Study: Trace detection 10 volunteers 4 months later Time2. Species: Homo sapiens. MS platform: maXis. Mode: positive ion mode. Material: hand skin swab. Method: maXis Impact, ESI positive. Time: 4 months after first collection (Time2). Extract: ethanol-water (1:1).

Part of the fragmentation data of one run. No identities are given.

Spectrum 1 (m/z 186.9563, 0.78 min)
146.0606, 999
101.9653, 527
100.9669, 424
163.9344, 417
130.9691, 410
126.9732, 397
163.9614, 383
118.9695, 370
159.9709, 370
173.2129, 363
123.0414, 356
91.9620, 342
145.9507, 342
150.9590, 342
151.0079, 342
110.9766, 329
126.0956, 329
168.8274, 329
100.9929, 308
129.9666, 308
170.0217, 308
128.9883, 294
182.9807, 294
143.1187, 267
168.9205, 246
119.9658, 219
168.9981, 198
119.9810, 185
162.9651, 164
143.0664, 123
146.1898, 96
171.0352, 68

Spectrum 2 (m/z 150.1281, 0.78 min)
150.1271, 999
110.0080, 225
132.0026, 165
128.0224, 102
139.0552, 76
122.0236, 74
125.0385, 72
136.9999, 66
142.0873, 64
139.0340, 62
118.0465, 59
132.1043, 59
140.0285, 59
92.0116, 58
146.0382, 58
131.0193, 57
112.9921, 55
132.9582, 53
105.0715, 52
135.0999, 52
133.0339, 51
133.0087, 48
135.1172, 47
119.0129, 41
144.9819, 38
88.0742, 37
134.0344, 37
132.0872, 36
114.9874, 32
132.0962, 30
132.8458, 26

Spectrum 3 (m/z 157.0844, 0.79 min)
157.0857, 999
139.0833, 116
128.9815, 104
113.9631, 100
148.9580, 97
99.0443, 93
117.1013, 89
145.0562, 89
81.8778, 83
97.0618, 82
139.0669, 80
96.0410, 78
129.0539, 78
133.8938, 77
137.0325, 72
133.9698, 63
97.0343, 58
110.0664, 56
114.9682, 39
136.9277, 28

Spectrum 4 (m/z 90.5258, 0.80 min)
79.0161, 999
88.0223, 892
90.5276, 464
80.2133, 150

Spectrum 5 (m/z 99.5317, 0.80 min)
88.0200, 999
88.0069, 866
97.0088, 719
97.9914, 693

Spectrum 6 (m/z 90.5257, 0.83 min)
88.0240, 999
79.0169, 702
80.0209, 344
88.5268, 344
90.5275, 264
79.5179, 47

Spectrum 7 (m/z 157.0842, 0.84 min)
157.0846, 999
110.0685, 218
139.0739, 190
109.0498, 119
115.9626, 117
126.0511, 115
145.0274, 102
129.0923, 91
95.9707, 90
111.0227, 80
128.0226, 62
97.0715, 44
111.1213, 44
112.0821, 37
98.0702, 33
128.0024, 27
110.9891, 24
129.1601, 24

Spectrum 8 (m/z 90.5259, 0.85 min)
88.0233, 999
79.5200, 382
88.0032, 272
79.0159, 203
88.5511, 180

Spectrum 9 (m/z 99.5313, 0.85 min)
88.0240, 999
97.0261, 841
96.0253, 593
79.0174, 563
96.0097, 548
87.9995, 390

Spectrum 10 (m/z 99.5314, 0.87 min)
77.9955, 999
87.0036, 983
88.0108, 952
88.0239, 890
98.0033, 874
97.0383, 827
86.9535, 812
94.9189, 624
88.0556, 500
97.0521, 328
88.1004, 265

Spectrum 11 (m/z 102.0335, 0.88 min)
79.0164, 999
84.9577, 882
80.0406, 578
97.0295, 523
88.0245, 375
93.9133, 203
91.0520, 78

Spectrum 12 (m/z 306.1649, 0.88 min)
157.0569, 999
95.0780, 971
229.1234, 844
188.1345, 830
219.1432, 830
120.0683, 816
129.0630, 816
173.0454, 816
170.0114, 802
260.0979, 802
271.2139, 802
175.0625, 788
217.0704, 774
147.0778, 760
214.0345, 760
243.1038, 760
132.0991, 746
290.9914, 746
137.0606, 703
229.2741, 676
248.0345, 676
295.0694, 676
133.0409, 661
158.0912, 647
201.1212, 619
266.1152, 605
185.0137, 591
249.1673, 577
199.0998, 549
288.1567, 535
174.9935, 506
237.0720, 450
260.1909, 436
306.1614, 380
174.0627, 352
264.2096, 352

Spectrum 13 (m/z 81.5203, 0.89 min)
79.0168, 999

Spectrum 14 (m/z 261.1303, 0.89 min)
261.1306, 999
133.0203, 250
218.1538, 243
243.1375, 240
219.0560, 237
174.9935, 227
219.0984, 223
165.0118, 214
218.9747, 200
174.9672, 181
217.1320, 181
217.0792, 174
231.1584, 174
228.0583, 168
207.1351, 161
183.0940, 158
158.9933, 155
84.0514, 151
132.0973, 148
231.1161, 148
231.8913, 148
143.1165, 138
173.0455, 138
195.9615, 138
115.0024, 131
198.0538, 131
231.9762, 125
127.1192, 115
141.9712, 115
243.0480, 112
182.0882, 108
197.1306, 102
198.9510, 99
226.0281, 95
102.0961, 53
126.0421, 26

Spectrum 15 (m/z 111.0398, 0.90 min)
79.0169, 999
97.0305, 937
88.0229, 844
111.0417, 767
100.0299, 604
79.9961, 558
97.0046, 519
91.0065, 496
96.0138, 488
100.0512, 465
100.0114, 457
87.0036, 403
109.0188, 403
89.0238, 387
88.9994, 356
101.1211, 201
82.9565, 186
91.0558, 132
99.0088, 116
80.9047, 46
88.9562, 46

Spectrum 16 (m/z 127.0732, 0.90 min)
84.9601, 999
77.0073, 612
127.0731, 591
93.0129, 549
106.0265, 528
105.0390, 464
115.0258, 450
125.0209, 450
102.9707, 443
110.9725, 436
113.0346, 436
120.9795, 415
92.0270, 408
114.0419, 401
105.0226, 380
116.0013, 345
96.0294, 338
117.0368, 338
96.9992, 317
115.0088, 274

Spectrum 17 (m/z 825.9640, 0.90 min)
825.9751, 999
581.9576, 217
578.4484, 211
630.9191, 195
538.5052, 186
709.5417, 186
469.9252, 183
353.9116, 180
247.9312, 174
609.5573, 174
229.9225, 168
470.9214, 168
236.9587, 162
269.0877, 159
577.1616, 159
359.8860, 156
583.9304, 156
287.9980, 153
484.0329, 153
597.0529, 153
597.9432, 153
669.0768, 153
677.9709, 150
333.9387, 147
525.9388, 147
561.9203, 147
247.8889, 140
262.8914, 140
581.9192, 140
602.4777, 140
635.2807, 140
248.8879, 134
446.7769, 131
618.0380, 131
679.0752, 131
290.8896, 128

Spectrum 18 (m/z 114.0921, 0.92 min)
114.0919, 999
88.0331, 745
106.0243, 618
108.9875, 590
103.9950, 345
104.1189, 336
88.0630, 200
107.8787, 173

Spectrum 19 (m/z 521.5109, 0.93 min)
507.5019, 999
391.1356, 651
215.0271, 641
339.9808, 641
382.0234, 641
407.4411, 623
157.0966, 614
158.0860, 596
247.0917, 559
498.5005, 550
227.1212, 532
323.0952, 504
407.1117, 504
313.2020, 467
373.1174, 467
205.0976, 458
256.0977, 458
323.1847, 440
297.2405, 431
443.3293, 431
511.0291, 422
388.0766, 412
404.3497, 412
481.0157, 412
451.9571, 394
363.1398, 385
443.9958, 385
447.9508, 376
301.0441, 367
442.4749, 367
489.4813, 358
435.0544, 348
227.0343, 321
311.1941, 321
508.4948, 321
244.9783, 302

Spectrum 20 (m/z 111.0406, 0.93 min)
99.0114, 999
98.0092, 926
82.0219, 911
97.0147, 911
87.0053, 881
101.0089, 866
100.0332, 852
79.0155, 808
102.0336, 793
89.0049, 676
100.0097, 529
88.0275, 279

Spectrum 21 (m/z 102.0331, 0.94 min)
88.0230, 999
79.0166, 759
98.0328, 234
97.0270, 197
99.0245, 188
84.9584, 148
79.9337, 83
79.1049, 74
91.0272, 74
79.0659, 46
97.0461, 43

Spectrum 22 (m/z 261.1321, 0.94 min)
261.1284, 999
183.1045, 505
143.0497, 307
153.1307, 271
245.0281, 259
182.9537, 251
245.1185, 239
191.1022, 230
227.0492, 226
237.1545, 222
240.9733, 222
132.1024, 214
244.1286, 210
236.9277, 202
217.0760, 198
243.1407, 198
150.0872, 194
219.0539, 186
221.2657, 186
238.0658, 186
169.0136, 182
242.0496, 178
198.1067, 174
243.0352, 158
115.0087, 138
173.0531, 138
179.0499, 125
243.0911, 73
188.0687, 65
200.0893, 61
152.9165, 40
173.0792, 40
237.1943, 32

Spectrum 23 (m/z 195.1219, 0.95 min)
195.1225, 999
126.0487, 265
126.0062, 254
135.1033, 250
133.0917, 227
148.9701, 208
150.0657, 208
170.9701, 204
177.1031, 197
151.0592, 193
170.0268, 193
126.9956, 185
149.0916, 185
135.0593, 182
175.1144, 182
89.0800, 174
171.0482, 174
167.0709, 148
177.0078, 148
150.9344, 144
149.9629, 102
109.8932, 83
110.9954, 23
123.0811, 23

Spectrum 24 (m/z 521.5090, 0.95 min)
507.5148, 999
329.9858, 604
293.0827, 564
136.9323, 548
393.0402, 508
318.1347, 500
389.9136, 467
454.9491, 427
150.9638, 411
498.5065, 411
390.9045, 403
514.5082, 387
207.0632, 379
229.0418, 379
310.1522, 354
466.0187, 354
306.2147, 338
429.3075, 338
293.1645, 322
340.9355, 322
432.1369, 306
269.8910, 298
415.2475, 290
307.1592, 282
443.0443, 282
201.1605, 274
339.1116, 274
280.9652, 266
321.9336, 266
369.0841, 266
212.9496, 201
401.8802, 177
205.0890, 161
434.0960, 161
199.0968, 153
341.1340, 145

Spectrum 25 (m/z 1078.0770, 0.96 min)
157.0856, 999
158.0852, 299
440.1545, 200
350.9409, 188
149.8094, 166
356.8902, 166
812.4734, 163
435.5029, 160
1056.9355, 160
283.0374, 157
249.1137, 142
944.0371, 139
506.8312, 136
506.9074, 136
989.7109, 133
296.0373, 126
590.2585, 126
255.1209, 123
922.9858, 120
408.4179, 114
229.1262, 108
260.0591, 102
825.7678, 96
943.9854, 96
446.8983, 89
159.0910, 80
140.8894, 74
542.5718, 71
941.9653, 68
545.2918, 55
158.8652, 52
797.4706, 49

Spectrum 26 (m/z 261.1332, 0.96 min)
261.1307, 999
144.0058, 257
191.0693, 237
189.1183, 234
193.0016, 231
169.0162, 228
183.1006, 228
205.0548, 224
196.1006, 204
243.0477, 198
227.1572, 191
133.1028, 188
128.9883, 181
149.0965, 181
215.0721, 178
221.9917, 175
239.0032, 168
146.9922, 165
132.1053, 162
143.1041, 162
158.9329, 158
227.0613, 158
245.0686, 158
244.1216, 155
243.1379, 152
202.9173, 145
236.1258, 139
245.1497, 135
220.8959, 132
192.0719, 129
225.1430, 129
253.8192, 112
257.1371, 109
249.2205, 96
197.1247, 79

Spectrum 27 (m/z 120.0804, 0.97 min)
120.0787, 999
106.0345, 703
118.0486, 652
93.0684, 550
115.0023, 540
102.0497, 500
84.9587, 459
103.0575, 367

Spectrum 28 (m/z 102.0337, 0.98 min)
88.0237, 999
97.0294, 738
79.0174, 319
88.0406, 246
82.0237, 175
84.9609, 166
100.0327, 164
91.0292, 146
99.9576, 127
102.0357, 116
92.0193, 66
80.0209, 48
89.8840, 41
99.9297, 41
79.1137, 34

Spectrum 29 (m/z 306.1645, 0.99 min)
306.1601, 999
147.0770, 760
132.1031, 717
175.0733, 579
287.1169, 579
265.0576, 558
104.0377, 507
282.1409, 492
223.0070, 471
260.1394, 471
249.8713, 449
176.0824, 442
259.0043, 442
86.0962, 427
259.9019, 420
127.1527, 413
84.0422, 405
271.1448, 398
174.1414, 391
264.0412, 391
279.0770, 384
266.9955, 355
272.0599, 355
157.0842, 348
219.1365, 333
245.8014, 333
128.9861, 319
177.9810, 319
264.9799, 319
273.0686, 319
220.1275, 311
287.0494, 311
130.0483, 304
288.1452, 304
97.0990, 290
233.0715, 290

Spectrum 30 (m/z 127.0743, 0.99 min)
115.0291, 999
84.9617, 707
113.0408, 617
95.0178, 577
108.9834, 560
107.0247, 536
96.0351, 520
114.0396, 503
78.0235, 495
80.9942, 495
119.0194, 479
83.0471, 455
127.0754, 439
99.0028, 390
110.9792, 366
81.0067, 284
100.9869, 252
105.0409, 171

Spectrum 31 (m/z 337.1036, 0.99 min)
337.1053, 999
205.1019, 654
268.0698, 618
315.7185, 563
266.1247, 518
102.9827, 481
165.0577, 481
272.0534, 481
114.1013, 472
123.0789, 445
84.0203, 400
207.0719, 400
217.0790, 363
267.9004, 354
249.9720, 336
331.2178, 318
325.1843, 291
293.2021, 281
291.9901, 245
208.9203, 209
313.1880, 200

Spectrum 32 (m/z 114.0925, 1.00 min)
114.0920, 999
94.1236, 108
79.0199, 105
86.0593, 86
103.0292, 81
111.0143, 80
97.9953, 67

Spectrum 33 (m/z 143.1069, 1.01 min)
143.1084, 999
84.9609, 743
125.0972, 545
97.1010, 526
125.9843, 473
97.0676, 460
113.9652, 453
85.0615, 414
126.1001, 401
108.0897, 348
107.0842, 335
126.0040, 335
117.9773, 315
125.0652, 296
131.9732, 289
115.9519, 217
126.9081, 145
121.0253, 112

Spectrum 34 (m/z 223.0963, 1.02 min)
223.0948, 999
141.9555, 452
174.0730, 335
220.0654, 330
167.0941, 294
211.0833, 294
155.0280, 289
180.1194, 289
95.0856, 285
161.1333, 271
182.9833, 271
136.9346, 267
160.0564, 267
159.9658, 258
123.0789, 249
171.1028, 240
120.0815, 226
141.0926, 226
177.1005, 221
105.0674, 217
119.0454, 208
198.9901, 199
139.0058, 194
172.0309, 190
178.0606, 181
162.9752, 158
128.1150, 149
176.1140, 81
187.0221, 77
187.9677, 77
156.9046, 54

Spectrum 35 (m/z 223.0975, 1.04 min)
223.0975, 999
120.0819, 561
166.0819, 538
134.0965, 485
205.0946, 449
189.1263, 402
153.0469, 390
204.0869, 360
118.9433, 349
147.0476, 337
187.0084, 325
182.0825, 313
198.9675, 307
181.9831, 301
179.0711, 296
193.0605, 296
199.0321, 296
161.0954, 284
177.0236, 272
193.0301, 272
211.1063, 272
195.0094, 260
97.9677, 242
209.9887, 242
159.9757, 230
148.9846, 219
141.9567, 213
129.9597, 201
133.9697, 201
123.0413, 183
210.1416, 136
134.0411, 35

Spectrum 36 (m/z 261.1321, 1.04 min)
261.1311, 999
132.0989, 454
135.0523, 311
220.0712, 298
95.0623, 264
114.0927, 251
153.0937, 251
197.1162, 246
219.0449, 242
133.0063, 238
244.1316, 238
84.0512, 225
86.1035, 225
175.0774, 225
162.0035, 216
126.0955, 195
189.0114, 195
254.1235, 195
125.0340, 190
226.1024, 190
233.0834, 186
243.1366, 186
192.9969, 182
97.9618, 173
238.8830, 173
143.1091, 160
243.0103, 160
146.9921, 138
186.9893, 138
251.1279, 125
175.1722, 108
213.9671, 78
173.1210, 65

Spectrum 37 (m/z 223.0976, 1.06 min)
223.0965, 999
159.9646, 315
182.9860, 274
179.1165, 267
202.0931, 255
207.1205, 255
166.0666, 244
178.0526, 229
100.0451, 225
162.1151, 218
180.9805, 214
120.0791, 210
203.0676, 199
207.0059, 192
198.9677, 184
176.9787, 173
160.9894, 169
177.0103, 158
98.9710, 154
220.2603, 146
197.0744, 139
209.0440, 139
187.1501, 131
158.0484, 128
206.0678, 98
145.1377, 68
200.9573, 49
199.0687, 41
202.0422, 23

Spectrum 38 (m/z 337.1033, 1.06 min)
337.1082, 999
202.9655, 453
183.0695, 439
239.2309, 439
281.0320, 439
200.0668, 425
130.0483, 411
136.0743, 404
177.0502, 404
188.0715, 397
335.2342, 390
326.6681, 376
251.0209, 369
183.0937, 361
309.0492, 361
205.0976, 333
235.0322, 333
232.9377, 312
192.9887, 305
272.0467, 283
288.8595, 283
320.1043, 283
240.9362, 269
300.0883, 255
225.0683, 248
335.1796, 248
295.1887, 227
330.2208, 220
312.8710, 191
209.0066, 184
321.9908, 184
271.0923, 170
315.2305, 142
208.0668, 99
159.0809, 64
221.8197, 42

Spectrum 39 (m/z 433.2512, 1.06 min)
228.1196, 999
150.1335, 255
189.0444, 229
229.1443, 229
230.1425, 229
183.8620, 225
229.1214, 225
185.0189, 222
227.0942, 214
177.0528, 207
261.0742, 207
221.0793, 195
215.0545, 192
344.1364, 192
418.1401, 188
287.1674, 184
293.0043, 176
173.0557, 169
300.2400, 169
354.1957, 165
370.9830, 165
384.1307, 161
314.0020, 154
386.2752, 154
228.1572, 150
358.9837, 150
290.9062, 143
405.2386, 143
257.1371, 139
391.9283, 139
213.1529, 128
231.9334, 124
385.2393, 124
283.1579, 120
297.0175, 105
410.1572, 101

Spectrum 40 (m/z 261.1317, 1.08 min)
261.1297, 999
184.1510, 243
149.0990, 239
198.1096, 239
239.0772, 239
125.0185, 222
183.1154, 215
242.0869, 215
137.0325, 212
121.0407, 205
113.0578, 201
174.9934, 201
191.0639, 201
201.1917, 198
209.0873, 191
243.0882, 191
105.0368, 187
215.0634, 187
219.0475, 187
95.0605, 177
256.9554, 177
221.1120, 170
198.1349, 166
241.8919, 166
173.1029, 163
128.9906, 153
129.1082, 153
142.0162, 146
245.0719, 139
175.0250, 135
186.9896, 135
187.0440, 135
244.1319, 135
163.0465, 114
183.0939, 83
195.9251, 62
